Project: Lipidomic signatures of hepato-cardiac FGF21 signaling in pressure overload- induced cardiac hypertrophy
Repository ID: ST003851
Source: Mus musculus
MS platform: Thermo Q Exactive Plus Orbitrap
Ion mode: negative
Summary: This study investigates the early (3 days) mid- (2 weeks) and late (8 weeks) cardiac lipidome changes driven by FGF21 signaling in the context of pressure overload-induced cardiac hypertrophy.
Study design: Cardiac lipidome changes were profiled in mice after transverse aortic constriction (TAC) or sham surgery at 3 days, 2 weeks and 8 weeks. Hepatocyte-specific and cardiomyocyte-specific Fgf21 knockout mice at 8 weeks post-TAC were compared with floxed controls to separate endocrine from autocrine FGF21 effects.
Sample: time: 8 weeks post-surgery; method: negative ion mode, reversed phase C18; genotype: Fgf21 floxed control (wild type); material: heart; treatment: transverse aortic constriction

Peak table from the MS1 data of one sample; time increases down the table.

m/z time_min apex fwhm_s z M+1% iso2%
661.0314 13.58 5.9e4 17 - - -
652.5891 13.59 3.7e5 4 - - -
798.6029 13.59 2.3e5 5 - - -
196.8781 13.61 6.4e4 16 - - -
675.0472 13.61 6.4e4 30 - - -
274.9959 13.61 6.2e4 35 - - -
245.8243 13.62 2.0e5 17 - - -
874.6543 13.62 1.2e5 10 - - -
216.8532 13.62 7.8e4 12 - - -
199.8502 13.64 2.6e5 15 - - -
336.8563 13.64 2.5e5 16 - - -
258.9009 13.64 1.5e5 15 - - -
246.8949 13.64 1.4e5 13 - - -
1024.7391 13.64 1.2e5 5 1 63 -
335.8568 13.64 1.2e5 14 - - -
860.6191 13.64 1.1e5 3 - - -
212.9102 13.64 8.9e4 37 - - -
247.8988 13.64 6.8e4 12 - - -
537.0182 13.64 6.6e4 44 - - -
247.8922 13.65 4.2e5 14 - - -
710.6313 13.65 2.6e5 4 1 51 -
483.0455 13.65 6.0e4 13 - - -
244.8229 13.66 3.2e5 15 - - -
248.8257 13.66 1.8e5 16 - - -
727.6218 13.66 1.4e5 4 - - -
338.8581 13.66 1.2e5 13 - - -
249.8919 13.66 1.1e5 13 - - -
217.8777 13.68 3.8e5 12 - - -
678.6049 13.68 3.6e5 5 1 50 -
173.8813 13.68 8.2e4 11 - - -
197.9056 13.68 6.7e4 11 - - -
846.6604 13.69 1.1e5 10 1 60 -
190.8583 13.69 1.1e5 12 - - -
174.9550 13.69 1.1e5 111 - - -
243.8241 13.71 3.0e5 16 - - -
171.8842 13.71 2.8e5 12 - - -
820.6452 13.71 2.4e5 9 1 56 -
786.6030 13.71 1.4e5 5 1 33 -
219.8748 13.71 1.2e5 12 - - -
195.8544 13.71 8.0e4 10 - - -
684.6156 13.72 3.3e5 5 1 44 -
701.6058 13.72 1.6e5 6 1 40 -
640.5892 13.72 1.4e5 4 - - -
808.6241 13.72 1.4e5 4 1 64 -
330.8576 13.72 1.3e5 17 - - -
197.8514 13.72 8.7e4 10 - - -
192.8554 13.72 7.7e4 10 - - -
367.0042 13.72 6.0e4 18 - - -
782.6080 13.74 1.2e5 4 - - -
198.8636 13.74 8.0e4 14 - - -
874.7001 13.75 2.5e5 3 - - -
832.6250 13.75 1.6e5 5 1 56 -
704.6206 13.75 8.9e4 3 - - -
242.9058 13.77 2.9e5 17 - - -
242.8234 13.77 1.9e5 16 - - -
1055.7339 13.77 1.1e5 3 1 58 -
218.8773 13.77 1.1e5 18 - - -
180.8894 13.77 6.4e4 79 - - -
248.9955 13.77 6.1e4 14 - - -
197.8071 13.77 5.9e4 10 - - -
806.6083 13.78 3.3e5 4 1 48 -
792.5827 13.78 2.3e5 4 - - -
668.5763 13.78 1.8e5 4 - - -
836.6185 13.78 1.7e5 4 - - -
848.6958 13.78 1.6e5 6 - - -
1018.7424 13.78 1.3e5 4 1 78 -
900.6713 13.78 1.2e5 6 1 57 -
962.6875 13.80 1.4e5 5 1 69 -
423.0084 13.80 6.3e4 39 - - -
885.7078 13.81 2.8e5 4 1 51 -
208.8484 13.81 1.0e5 26 - - -
509.0244 13.81 7.0e4 12 - - -
335.0141 13.81 6.8e4 27 - - -
629.0253 13.81 6.3e4 11 - - -
367.0205 13.81 6.0e4 33 - - -
210.8479 13.83 1.9e5 13 - - -
212.9972 13.83 7.8e4 10 - - -
389.0064 13.83 6.2e4 22 - - -
337.2061 13.83 6.1e4 16 - - -
563.0534 13.83 6.1e4 12 - - -
799.6733 13.84 3.3e5 5 1 60 -
1008.6218 13.84 2.2e5 7 1 84 -
758.6079 13.84 1.8e5 7 1 55 -
746.6147 13.84 1.4e5 9 1 55 -
627.5517 13.84 6.4e4 26 - - -
515.0518 13.84 5.9e4 38 - - -
849.6636 13.86 4.0e5 6 1 62 34
799.6604 13.86 2.2e5 4 1 51 -
927.6796 13.86 2.1e5 7 1 69 -
1007.6232 13.86 1.5e5 5 - - -
862.6550 13.86 1.5e5 7 1 63 -
473.2829 13.86 1.3e5 6 - - -
746.6112 13.86 1.0e5 15 1 76 -
723.5360 13.86 8.6e4 7 - - -
764.6075 13.86 7.8e4 8 - - -
1125.8630 13.86 7.3e4 7 - - -
944.6703 13.86 6.2e4 4 - - -
1139.8782 13.86 6.1e4 7 1 83 -
931.6227 13.86 5.9e4 5 - - -
808.6237 13.87 1.8e5 5 1 44 -
742.6327 13.87 1.6e5 8 1 49 -
839.6201 13.87 1.3e5 8 1 68 -
230.9881 13.87 7.3e4 17 - - -
429.0370 13.87 7.3e4 15 - - -
483.0088 13.87 7.1e4 11 - - -
597.0556 13.87 6.4e4 12 - - -
175.0866 13.87 6.0e4 16 - - -
247.1087 13.87 6.0e4 22 - - -
749.5885 13.89 3.1e5 4 1 62 -
210.8478 13.89 2.1e5 4 - - -
1100.7694 13.89 1.5e5 4 1 81 -
615.0463 13.89 7.1e4 21 - - -
495.0287 13.89 6.5e4 11 - - -
609.0385 13.89 6.4e4 23 - - -
567.0282 13.89 5.9e4 6 - - -
874.6342 13.90 2.6e5 4 1 61 -
1000.7392 13.90 2.3e5 4 1 58 -
176.8583 13.90 1.6e5 10 - - -
782.6077 13.90 1.6e5 4 1 54 -
888.6712 13.91 2.3e5 13 1 61 -
401.0428 13.93 5.9e4 12 - - -
246.8947 13.94 1.3e5 6 - - -
1026.7546 13.94 1.3e5 6 1 80 -
176.8584 13.95 1.7e5 17 - - -
938.6869 13.95 8.9e4 4 1 67 -
682.5916 13.97 3.9e5 4 - - -
203.9402 13.97 3.2e5 61 - - -
206.9417 13.97 3.1e5 60 - - -
210.8478 13.97 1.5e5 5 - - -
232.9295 13.97 8.0e4 31 - - -
230.9877 13.97 7.6e4 8 - - -
194.9877 13.97 7.0e4 8 - - -
177.9075 13.97 6.8e4 11 - - -
349.0135 13.97 6.5e4 21 - - -
177.8879 13.97 6.2e4 78 - - -
399.0265 13.97 6.2e4 4 - - -
1007.7334 13.98 3.4e5 5 1 79 32
200.9392 13.98 3.0e5 68 - - -
698.6313 13.98 1.3e5 5 - - -
784.6240 13.98 7.5e4 3 - - -
271.0212 13.98 6.8e4 27 - - -
1076.7700 14.00 1.6e5 3 1 70 -
826.6343 14.00 1.3e5 4 1 57 -
293.1797 14.00 1.3e5 46 - - -
620.6001 14.00 1.2e5 3 - - -
1011.8730 14.00 1.0e5 5 - - -
214.9931 14.00 9.7e4 32 - - -
1033.7488 14.00 7.9e4 4 - - -
212.9973 14.00 7.7e4 8 - - -
303.0074 14.00 7.0e4 35 - - -
970.6673 14.01 2.3e5 3 - - -
238.9321 14.01 1.0e5 27 - - -
800.6185 14.02 2.3e5 5 1 58 -
325.1810 14.02 2.2e5 47 - - -
230.9312 14.02 1.1e5 83 - - -
655.0415 14.02 6.0e4 13 - - -
180.9724 14.03 6.8e4 22 - - -
199.8502 14.05 2.4e5 14 - - -
1052.7705 14.05 2.2e5 5 1 72 26
914.6871 14.06 4.1e5 8 1 57 19
850.6344 14.06 3.6e5 4 1 54 -
714.6086 14.07 8.6e4 3 - - -
806.5983 14.08 3.2e5 4 1 56 -
682.5918 14.08 1.8e5 4 - - -
1057.7495 14.08 1.7e5 3 1 69 -
862.7119 14.08 1.7e5 7 1 30 -
746.6143 14.09 1.0e5 9 - - -
210.8479 14.11 1.7e5 8 - - -
338.8581 14.11 1.4e5 46 - - -
233.9303 14.11 1.3e5 68 - - -
176.9970 14.11 7.7e4 125 - - -
243.8241 14.12 3.9e5 55 - - -
336.8563 14.12 3.7e5 48 - - -
242.8234 14.12 2.2e5 55 - - -
248.8257 14.12 2.1e5 56 - - -
218.8773 14.12 1.5e5 15 - - -
332.8560 14.12 1.2e5 75 - - -
198.8636 14.12 1.1e5 44 - - -
356.9995 14.12 8.4e4 185 - - -
300.9920 14.12 6.4e4 60 - - -
242.9058 14.13 3.2e5 56 - - -
330.8576 14.13 1.9e5 54 - - -
984.7437 14.13 1.8e5 5 1 71 -
247.8237 14.13 8.5e4 30 - - -
857.6765 14.13 7.5e4 11 - - -
302.8654 14.13 6.4e4 28 - - -
509.0243 14.13 6.3e4 22 - - -
839.6195 14.13 6.2e4 13 - - -
244.8229 14.15 4.1e5 56 - - -
826.6346 14.15 2.6e5 3 1 44 -
187.8878 14.16 3.6e5 104 - - -
890.6983 14.16 1.2e5 6 1 51 -
694.6367 14.18 2.0e5 4 - - -
334.8556 14.18 2.0e5 56 - - -
668.6211 14.19 1.2e5 2 - - -
902.6872 14.19 6.8e4 7 - - -
1125.8499 14.21 8.7e4 6 1 93 -
206.9719 14.22 1.3e5 19 - - -
1028.8631 14.22 1.1e5 6 1 81 -
216.8532 14.22 9.1e4 45 - - -
